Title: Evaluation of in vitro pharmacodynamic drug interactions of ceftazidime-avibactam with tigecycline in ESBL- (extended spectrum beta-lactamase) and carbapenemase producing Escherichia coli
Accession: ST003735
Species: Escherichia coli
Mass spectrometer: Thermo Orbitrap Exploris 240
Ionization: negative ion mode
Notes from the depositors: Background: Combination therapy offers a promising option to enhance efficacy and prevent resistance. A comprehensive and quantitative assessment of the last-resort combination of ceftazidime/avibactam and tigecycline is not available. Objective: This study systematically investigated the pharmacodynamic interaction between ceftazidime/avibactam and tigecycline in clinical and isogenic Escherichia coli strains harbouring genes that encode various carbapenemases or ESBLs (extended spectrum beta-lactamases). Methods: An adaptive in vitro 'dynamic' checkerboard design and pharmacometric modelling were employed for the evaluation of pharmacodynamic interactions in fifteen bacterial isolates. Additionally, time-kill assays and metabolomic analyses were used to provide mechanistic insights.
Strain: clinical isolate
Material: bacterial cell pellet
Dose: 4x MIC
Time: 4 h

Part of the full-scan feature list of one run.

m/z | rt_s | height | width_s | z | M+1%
73.030 | 281 | 6.2e5 | 3 | - | -
61.018 | 281 | 2.0e6 | 3 | - | -
179.038 | 281 | 9.9e4 | 6 | - | -
61.018 | 282 | 2.0e6 | 2 | - | -
164.072 | 282 | 3.6e5 | 3 | - | -
170.833 | 283 | 4.1e5 | 18 | 1 | 6
168.836 | 283 | 2.4e5 | 18 | - | -
195.855 | 283 | 1.3e5 | 15 | - | -
136.863 | 284 | 1.4e5 | 14 | - | -
197.852 | 285 | 1.4e5 | 15 | - | -
106.041 | 285 | 7.7e5 | 3 | - | -
83.025 | 285 | 4.9e5 | 22 | - | -
73.030 | 286 | 8.6e5 | 5 | - | -
132.868 | 287 | 6.0e5 | 23 | - | -
115.040 | 288 | 2.0e5 | 15 | - | -
130.087 | 289 | 5.0e5 | 18 | - | -
153.065 | 289 | 4.0e5 | 6 | - | -
146.966 | 290 | 1.8e6 | 22 | - | -
155.002 | 290 | 2.9e5 | 68 | - | -
73.030 | 290 | 9.0e5 | 8 | - | -
179.038 | 292 | 1.1e5 | 13 | - | -
268.178 | 292 | 9.1e4 | 10 | - | -
232.045 | 292 | 7.9e4 | 9 | - | -
61.018 | 292 | 2.1e6 | 2 | - | -
103.040 | 292 | 1.3e5 | 23 | - | -
235.020 | 292 | 1.1e5 | 9 | - | -
133.016 | 292 | 9.6e4 | 9 | - | -
343.123 | 293 | 2.8e5 | 9 | 1 | 10
552.178 | 293 | 8.1e4 | 8 | - | -
323.074 | 293 | 7.7e4 | 7 | - | -
296.074 | 293 | 1.1e5 | 10 | - | -
241.119 | 293 | 8.5e4 | 9 | - | -
359.098 | 294 | 1.7e5 | 8 | - | -
321.141 | 294 | 1.3e5 | 7 | - | -
123.902 | 295 | 2.1e5 | 29 | - | -
170.085 | 295 | 1.1e5 | 7 | - | -
181.048 | 295 | 8.2e4 | 9 | - | -
170.122 | 295 | 2.0e5 | 7 | - | -
125.900 | 295 | 9.2e4 | 24 | - | -
147.066 | 295 | 9.0e4 | 8 | - | -
308.127 | 295 | 8.3e4 | 12 | - | -
170.096 | 296 | 4.0e5 | 11 | - | -
170.097 | 296 | 3.1e5 | 12 | - | -
170.098 | 296 | 1.4e5 | 12 | - | -
60.018 | 296 | 1.1e5 | 5 | - | -
346.054 | 296 | 9.3e4 | 12 | - | -
376.153 | 297 | 2.3e5 | 12 | - | -
363.173 | 297 | 6.0e5 | 11 | 1 | 7
136.863 | 297 | 2.1e5 | 34 | - | -
228.051 | 297 | 1.4e5 | 11 | - | -
72.009 | 297 | 9.7e4 | 7 | - | -
132.868 | 298 | 7.6e5 | 19 | - | -
255.069 | 298 | 4.8e5 | 18 | - | -
379.147 | 298 | 3.9e5 | 10 | 1 | 7
344.057 | 298 | 2.2e5 | 14 | 1 | 10
171.089 | 298 | 1.6e5 | 12 | - | -
147.045 | 298 | 1.6e5 | 12 | - | -
312.104 | 298 | 1.4e5 | 14 | - | -
282.252 | 298 | 1.3e5 | 170 | - | -
271.043 | 298 | 1.1e5 | 17 | - | -
328.081 | 298 | 1.1e5 | 11 | - | -
133.992 | 298 | 9.5e4 | 107 | - | -
373.127 | 298 | 7.5e4 | 6 | - | -
169.089 | 298 | 1.6e6 | 12 | - | -
153.065 | 298 | 1.4e6 | 12 | - | -
130.087 | 298 | 6.6e5 | 10 | - | -
252.095 | 299 | 6.6e5 | 16 | 1 | 7
357.153 | 299 | 1.1e5 | 11 | - | -
423.182 | 299 | 9.7e4 | 9 | - | -
355.188 | 300 | 1.2e5 | 31 | 1 | 24
445.176 | 300 | 1.0e5 | 7 | - | -
227.104 | 300 | 6.1e5 | 10 | 1 | 10
268.069 | 301 | 2.7e5 | 18 | - | -
305.956 | 301 | 2.3e5 | 12 | - | -
346.027 | 301 | 1.1e5 | 28 | - | -
170.062 | 302 | 2.0e5 | 5 | - | -
303.959 | 302 | 1.9e5 | 12 | - | -
290.099 | 302 | 1.6e5 | 9 | 1 | 13
307.953 | 302 | 1.2e5 | 12 | - | -
136.101 | 303 | 2.5e5 | 6 | - | -
179.038 | 303 | 1.2e5 | 39 | - | -
65.015 | 304 | 2.6e5 | 21 | - | -
73.030 | 305 | 7.8e5 | 6 | 1 | 4
330.186 | 306 | 1.5e5 | 17 | - | -
267.233 | 307 | 3.5e5 | 170 | - | -
106.041 | 308 | 3.9e5 | 2 | - | -
243.062 | 310 | 3.2e5 | 11 | - | -
61.988 | 310 | 1.6e5 | 2 | - | -
61.018 | 312 | 2.1e6 | 3 | - | -
73.030 | 312 | 7.2e5 | 13 | - | -
223.798 | 312 | 1.5e5 | 26 | - | -
137.101 | 313 | 1.8e5 | 6 | - | -
295.094 | 313 | 1.4e5 | 16 | - | -
272.968 | 313 | 1.1e5 | 14 | - | -
233.092 | 313 | 1.0e5 | 11 | - | -
306.155 | 313 | 8.0e4 | 10 | - | -
219.108 | 313 | 8.6e5 | 14 | 1 | 3
235.082 | 313 | 3.1e5 | 14 | - | -
343.166 | 313 | 2.3e5 | 11 | - | -
212.091 | 313 | 2.1e5 | 12 | 1 | 9
290.181 | 313 | 1.5e5 | 11 | - | -
235.954 | 313 | 1.0e5 | 34 | - | -
195.063 | 313 | 7.6e4 | 15 | - | -
297.198 | 314 | 3.2e5 | 11 | - | -
222.082 | 314 | 2.3e5 | 16 | - | -
313.172 | 314 | 1.8e5 | 9 | - | -
225.796 | 314 | 8.5e4 | 21 | - | -
313.931 | 314 | 7.9e4 | 13 | - | -
136.101 | 315 | 8.3e5 | 7 | - | -
279.116 | 315 | 2.0e5 | 15 | - | -
357.207 | 315 | 9.3e4 | 9 | 1 | 20
106.041 | 316 | 2.1e5 | 2 | - | -
221.801 | 317 | 1.4e5 | 31 | - | -
270.971 | 317 | 9.9e4 | 13 | - | -
61.018 | 321 | 2.1e6 | 3 | - | -
168.836 | 321 | 8.6e5 | 14 | - | -
61.018 | 323 | 2.0e6 | 3 | - | -
168.836 | 323 | 8.6e5 | 6 | - | -
132.868 | 324 | 5.3e5 | 15 | - | -
65.015 | 324 | 2.1e5 | 5 | - | -
199.849 | 326 | 3.0e5 | 29 | - | -
176.826 | 326 | 1.1e5 | 12 | - | -
61.018 | 327 | 2.1e6 | 3 | - | -
201.848 | 327 | 2.0e5 | 31 | - | -
180.924 | 327 | 1.5e5 | 17 | - | -
61.018 | 328 | 2.0e6 | 3 | - | -
197.852 | 328 | 1.3e6 | 30 | - | -
171.834 | 328 | 8.7e4 | 19 | - | -
61.018 | 328 | 2.1e6 | 4 | - | -
168.836 | 329 | 9.4e5 | 11 | - | -
122.025 | 329 | 1.3e5 | 14 | - | -
176.826 | 329 | 1.1e5 | 3 | - | -
274.093 | 330 | 1.0e6 | 10 | 1 | 11
337.089 | 330 | 7.6e5 | 10 | 1 | 12
227.140 | 332 | 3.9e5 | 20 | 1 | 12
83.025 | 332 | 3.7e5 | 37 | - | -
106.041 | 332 | 3.2e5 | 3 | - | -
65.015 | 332 | 2.7e5 | 35 | - | -
176.826 | 332 | 8.6e4 | 3 | - | -
61.018 | 333 | 2.0e6 | 4 | - | -
136.101 | 333 | 3.4e5 | 3 | - | -
130.087 | 334 | 1.2e6 | 9 | - | -
132.868 | 335 | 5.0e5 | 5 | - | -
136.101 | 335 | 4.4e5 | 2 | - | -
106.041 | 337 | 2.6e5 | 2 | - | -
209.949 | 338 | 1.6e5 | 43 | - | -
111.020 | 338 | 2.1e5 | 54 | 1 | 7
61.018 | 340 | 2.1e6 | 4 | - | -
295.094 | 340 | 1.6e5 | 13 | - | -
155.010 | 340 | 1.6e5 | 9 | - | -
272.968 | 340 | 1.5e5 | 15 | - | -
313.172 | 340 | 1.4e5 | 9 | - | -
219.108 | 341 | 8.3e5 | 14 | - | -
235.082 | 341 | 3.1e5 | 14 | - | -
297.198 | 341 | 1.9e5 | 11 | - | -
343.166 | 341 | 1.6e5 | 9 | - | -
270.971 | 341 | 1.3e5 | 15 | - | -
179.038 | 341 | 1.1e5 | 20 | - | -
136.101 | 341 | 7.1e5 | 8 | - | -
279.116 | 341 | 2.2e5 | 13 | - | -
136.108 | 341 | 1.4e5 | 11 | - | -
357.207 | 341 | 9.4e4 | 10 | - | -
170.833 | 343 | 1.8e6 | 33 | - | -
168.836 | 343 | 1.2e6 | 13 | - | -
172.830 | 343 | 8.1e5 | 30 | - | -
174.829 | 343 | 3.4e5 | 14 | - | -
172.832 | 343 | 2.4e5 | 30 | - | -
174.827 | 343 | 1.4e5 | 14 | 1 | 21
61.018 | 343 | 2.0e6 | 3 | - | -
195.855 | 343 | 1.0e6 | 32 | - | -
89.024 | 343 | 3.3e5 | 68 | - | -
61.988 | 343 | 1.2e5 | 4 | 1 | 11
106.041 | 344 | 6.4e5 | 3 | - | -
83.025 | 344 | 4.1e5 | 40 | - | -
222.874 | 344 | 1.1e5 | 26 | - | -
173.831 | 345 | 8.5e4 | 29 | - | -
199.851 | 346 | 1.7e5 | 33 | - | -
136.863 | 346 | 1.4e5 | 9 | - | -
61.018 | 348 | 2.1e6 | 3 | - | -
61.018 | 350 | 2.0e6 | 5 | - | -
269.055 | 352 | 1.1e6 | 9 | 1 | 9
61.018 | 353 | 2.0e6 | 2 | - | -
141.017 | 353 | 1.9e6 | 98 | - | -
143.046 | 353 | 1.8e5 | 9 | - | -
201.026 | 354 | 1.6e6 | 54 | - | -
233.078 | 354 | 5.8e5 | 9 | 1 | 9
134.866 | 355 | 1.9e5 | 47 | - | -
61.018 | 355 | 2.1e6 | 3 | - | -
130.087 | 357 | 3.3e5 | 19 | - | -
154.058 | 357 | 6.7e5 | 7 | - | -
202.029 | 357 | 1.1e5 | 73 | - | -
227.104 | 357 | 7.8e4 | 8 | - | -
61.018 | 358 | 2.0e6 | 5 | - | -
176.093 | 358 | 8.5e5 | 11 | 1 | 7
132.868 | 358 | 6.2e5 | 28 | - | -
180.924 | 358 | 2.1e5 | 19 | - | -
217.120 | 358 | 8.9e4 | 12 | 1 | 12
182.922 | 358 | 8.7e4 | 14 | - | -
283.029 | 358 | 8.1e4 | 23 | - | -
147.066 | 358 | 7.6e4 | 13 | - | -
136.863 | 359 | 1.6e5 | 18 | - | -
201.026 | 359 | 1.7e6 | 5 | - | -
146.966 | 360 | 4.2e5 | 3 | - | -
242.967 | 360 | 2.1e5 | 74 | - | -
102.056 | 360 | 1.0e5 | 15 | - | -
217.003 | 360 | 1.3e6 | 83 | - | -
234.976 | 360 | 2.4e5 | 76 | - | -
240.970 | 361 | 3.6e5 | 73 | - | -
235.974 | 361 | 3.3e5 | 96 | - | -
236.971 | 361 | 9.9e4 | 75 | - | -
213.125 | 361 | 8.2e4 | 14 | - | -
203.023 | 362 | 2.3e5 | 85 | - | -
202.026 | 362 | 1.9e5 | 84 | - | -
187.109 | 362 | 1.3e5 | 8 | - | -
244.965 | 364 | 1.4e5 | 74 | - | -
218.006 | 364 | 8.7e4 | 74 | - | -
154.058 | 364 | 1.1e6 | 7 | - | -
80.917 | 366 | 2.8e5 | 2 | - | -
78.919 | 366 | 2.2e5 | 2 | - | -
176.826 | 366 | 1.5e5 | 6 | - | -
168.836 | 367 | 1.5e6 | 4 | - | -
241.802 | 368 | 8.8e5 | 6 | 1 | 6
239.805 | 368 | 5.5e5 | 6 | - | -
245.798 | 368 | 2.5e5 | 6 | - | -
287.750 | 368 | 2.3e5 | 5 | - | -
179.038 | 368 | 1.1e5 | 24 | - | -
260.730 | 368 | 2.0e6 | 4 | 1 | 5
212.786 | 368 | 1.7e6 | 7 | - | -
222.765 | 368 | 7.0e5 | 6 | - | -
256.735 | 368 | 6.1e5 | 5 | - | -
224.763 | 368 | 5.2e5 | 6 | - | -
176.817 | 368 | 5.1e5 | 11 | - | -
78.919 | 368 | 4.7e5 | 6 | - | -
304.680 | 368 | 3.8e5 | 4 | 1 | 7
220.777 | 368 | 3.5e5 | 7 | - | -
264.726 | 368 | 3.5e5 | 5 | - | -
302.683 | 368 | 3.1e5 | 4 | - | -
285.752 | 368 | 2.6e5 | 4 | - | -
169.850 | 368 | 1.6e5 | 7 | - | -
226.761 | 368 | 1.3e5 | 6 | - | -
308.676 | 368 | 1.3e5 | 4 | - | -
167.852 | 368 | 1.2e5 | 7 | - | -
163.897 | 368 | 1.2e5 | 6 | - | -
289.748 | 368 | 1.1e5 | 5 | - | -
283.754 | 368 | 9.0e4 | 6 | - | -
266.724 | 368 | 7.7e4 | 4 | - | -
258.733 | 369 | 1.8e6 | 5 | 1 | 4
80.917 | 369 | 5.1e5 | 5 | - | -
220.767 | 369 | 2.9e5 | 6 | - | -
165.895 | 369 | 1.2e5 | 7 | - | -
300.685 | 369 | 9.4e4 | 4 | - | -
377.822 | 370 | 9.3e4 | 5 | - | -
379.819 | 370 | 7.8e4 | 5 | - | -
180.813 | 370 | 2.6e5 | 9 | - | -
65.015 | 370 | 1.8e5 | 19 | - | -
215.784 | 370 | 1.2e5 | 7 | - | -
178.815 | 371 | 7.7e5 | 10 | - | -
333.872 | 371 | 3.2e5 | 6 | - | -
335.869 | 371 | 2.5e5 | 7 | 1 | 9
331.874 | 371 | 2.1e5 | 6 | - | -
182.811 | 371 | 8.3e4 | 9 | - | -
73.030 | 372 | 4.9e5 | 12 | - | -
172.832 | 372 | 3.2e5 | 9 | - | -
176.826 | 372 | 1.7e5 | 4 | - | -
601.153 | 373 | 8.3e4 | 6 | - | -
132.868 | 373 | 4.8e5 | 4 | - | -
235.954 | 373 | 9.3e4 | 15 | - | -
345.080 | 374 | 2.6e5 | 7 | 1 | 13
328.023 | 374 | 8.1e4 | 10 | - | -
162.940 | 375 | 1.0e5 | 30 | - | -
236.061 | 375 | 5.3e5 | 15 | - | -
105.051 | 375 | 1.0e5 | 10 | - | -
407.092 | 375 | 9.8e4 | 8 | - | -
346.027 | 375 | 9.8e4 | 12 | - | -
289.921 | 376 | 1.2e6 | 9 | 1 | 7
287.925 | 376 | 8.8e5 | 9 | - | -
174.829 | 376 | 6.6e5 | 6 | - | -
174.827 | 376 | 3.2e5 | 6 | - | -
331.105 | 376 | 2.9e5 | 9 | - | -
293.917 | 376 | 2.2e5 | 9 | - | -
312.047 | 376 | 1.4e5 | 14 | - | -
255.009 | 376 | 9.8e4 | 14 | - | -
148.044 | 377 | 7.9e5 | 4 | 1 | 7
239.035 | 377 | 4.2e5 | 12 | - | -
153.054 | 377 | 4.0e5 | 12 | - | -
134.866 | 377 | 2.1e5 | 12 | - | -
356.172 | 377 | 1.5e5 | 14 | 1 | 22
155.057 | 377 | 7.7e4 | 7 | - | -
61.018 | 377 | 2.1e6 | 4 | - | -
132.868 | 377 | 6.5e5 | 14 | - | -
252.035 | 377 | 2.5e5 | 12 | - | -
153.061 | 377 | 1.6e5 | 10 | - | -
296.069 | 377 | 1.6e5 | 13 | 1 | 16
281.099 | 378 | 4.8e5 | 6 | 1 | 11
136.863 | 378 | 1.7e5 | 7 | - | -
281.911 | 378 | 9.9e4 | 9 | - | -
283.908 | 378 | 8.3e4 | 10 | - | -
218.103 | 378 | 1.4e6 | 6 | 1 | 9
89.024 | 378 | 1.2e6 | 3 | - | -
134.865 | 378 | 3.3e5 | 12 | - | -
212.016 | 378 | 1.6e5 | 12 | - | -
73.030 | 379 | 4.7e5 | 4 | - | -
198.853 | 379 | 8.1e4 | 10 | - | -
61.987 | 380 | 8.1e4 | 8 | - | -
89.024 | 380 | 1.2e6 | 2 | 1 | 4
136.863 | 380 | 1.3e5 | 26 | - | -
83.025 | 382 | 3.6e5 | 16 | 1 | 5
106.041 | 382 | 3.4e5 | 3 | - | -
61.018 | 383 | 2.1e6 | 4 | - | -
170.837 | 383 | 1.0e5 | 4 | - | -
168.839 | 383 | 9.0e4 | 4 | - | -
73.030 | 385 | 4.9e5 | 8 | - | -
61.018 | 385 | 2.1e6 | 3 | - | -
201.848 | 386 | 2.9e5 | 23 | - | -
179.038 | 386 | 9.1e4 | 3 | - | -
61.018 | 387 | 2.0e6 | 3 | - | -
195.855 | 387 | 1.4e6 | 25 | - | -
197.852 | 387 | 1.8e6 | 25 | 1 | 6
201.026 | 388 | 1.3e6 | 20 | - | -
175.828 | 388 | 1.0e5 | 29 | - | -
174.829 | 389 | 1.2e6 | 28 | - | -
176.826 | 389 | 4.4e5 | 29 | - | -
137.105 | 390 | 7.3e5 | 13 | - | -
132.868 | 390 | 4.7e5 | 11 | - | -
328.045 | 391 | 1.6e5 | 4 | 1 | 10
179.038 | 391 | 9.5e4 | 13 | - | -
61.018 | 392 | 2.1e6 | 4 | - | -
61.018 | 394 | 2.1e6 | 8 | - | -
127.001 | 394 | 1.9e5 | 81 | - | -
173.831 | 395 | 2.6e5 | 10 | - | -
61.018 | 395 | 2.1e6 | 2 | - | -
170.836 | 396 | 1.1e5 | 5 | - | -
89.024 | 397 | 8.2e5 | 7 | - | -
73.030 | 397 | 5.8e5 | 2 | - | -
180.924 | 397 | 7.7e4 | 27 | - | -
61.018 | 399 | 1.9e6 | 3 | - | -
61.018 | 399 | 1.8e6 | 3 | - | -
154.058 | 399 | 5.8e5 | 4 | - | -
121.089 | 401 | 6.8e5 | 8 | - | -
171.834 | 401 | 2.2e5 | 11 | - | -
119.947 | 401 | 1.5e5 | 28 | - | -
116.072 | 402 | 2.4e5 | 4 | - | -
73.030 | 402 | 6.0e5 | 16 | - | -
137.105 | 402 | 5.8e5 | 16 | - | -
121.089 | 403 | 1.5e6 | 4 | - | -
179.038 | 404 | 8.6e4 | 4 | - | -
288.193 | 405 | 3.5e5 | 6 | 1 | 14
89.024 | 406 | 7.1e5 | 14 | - | -
264.148 | 406 | 2.3e5 | 7 | 1 | 12
291.167 | 406 | 1.3e5 | 7 | 1 | 14
136.863 | 406 | 1.2e5 | 16 | - | -
154.058 | 407 | 3.9e5 | 62 | - | -
116.072 | 408 | 1.4e6 | 4 | - | -
61.018 | 410 | 2.1e6 | 14 | - | -
155.002 | 410 | 3.0e5 | 63 | - | -
106.041 | 410 | 2.9e5 | 2 | - | -
213.125 | 410 | 3.2e5 | 6 | 1 | 11
356.172 | 410 | 1.3e5 | 18 | - | -
60.019 | 410 | 9.1e4 | 10 | - | -
116.072 | 411 | 2.1e6 | 3 | - | -
179.038 | 411 | 1.0e5 | 18 | - | -
172.832 | 412 | 2.5e5 | 11 | - | -
120.085 | 412 | 4.4e5 | 9 | - | -
146.966 | 413 | 1.7e6 | 15 | - | -
168.836 | 413 | 1.4e6 | 9 | - | -
203.092 | 413 | 3.3e5 | 14 | - | -
61.018 | 414 | 2.0e6 | 2 | - | -
219.066 | 414 | 1.3e5 | 13 | - | -
120.085 | 415 | 4.0e5 | 8 | - | -
265.166 | 415 | 7.8e4 | 10 | - | -
61.018 | 415 | 2.0e6 | 3 | - | -
73.030 | 415 | 7.3e5 | 14 | - | -
122.086 | 415 | 7.7e4 | 12 | - | -
155.002 | 416 | 3.1e5 | 4 | - | -
143.035 | 416 | 1.3e5 | 3 | - | -
179.047 | 416 | 1.2e5 | 14 | - | -
61.018 | 417 | 2.0e6 | 2 | - | -
136.892 | 417 | 2.3e5 | 15 | - | -
134.895 | 417 | 8.0e5 | 11 | - | -
194.906 | 418 | 1.8e5 | 15 | - | -
116.929 | 418 | 1.1e5 | 17 | - | -
173.831 | 419 | 1.2e5 | 8 | 1 | 13
135.895 | 419 | 8.0e4 | 16 | - | -
61.018 | 420 | 2.0e6 | 4 | - | -
73.030 | 420 | 7.3e5 | 6 | - | -
174.829 | 420 | 4.5e5 | 9 | - | -
120.085 | 420 | 2.6e5 | 4 | - | -
106.041 | 420 | 3.6e5 | 4 | - | -
209.949 | 420 | 3.0e5 | 3 | 1 | 10
119.073 | 420 | 2.2e5 | 4 | - | -
165.838 | 420 | 2.1e5 | 5 | - | -
163.841 | 420 | 2.0e5 | 6 | - | -
103.040 | 420 | 1.5e5 | 5 | - | -
167.837 | 420 | 1.4e5 | 4 | - | -
171.066 | 421 | 7.2e5 | 4 | 1 | 10
169.834 | 421 | 1.2e5 | 4 | - | -
190.859 | 421 | 1.0e5 | 6 | - | -
192.856 | 421 | 8.7e4 | 6 | - | -
156.991 | 422 | 4.8e5 | 4 | - | -
208.935 | 422 | 4.3e5 | 5 | - | -
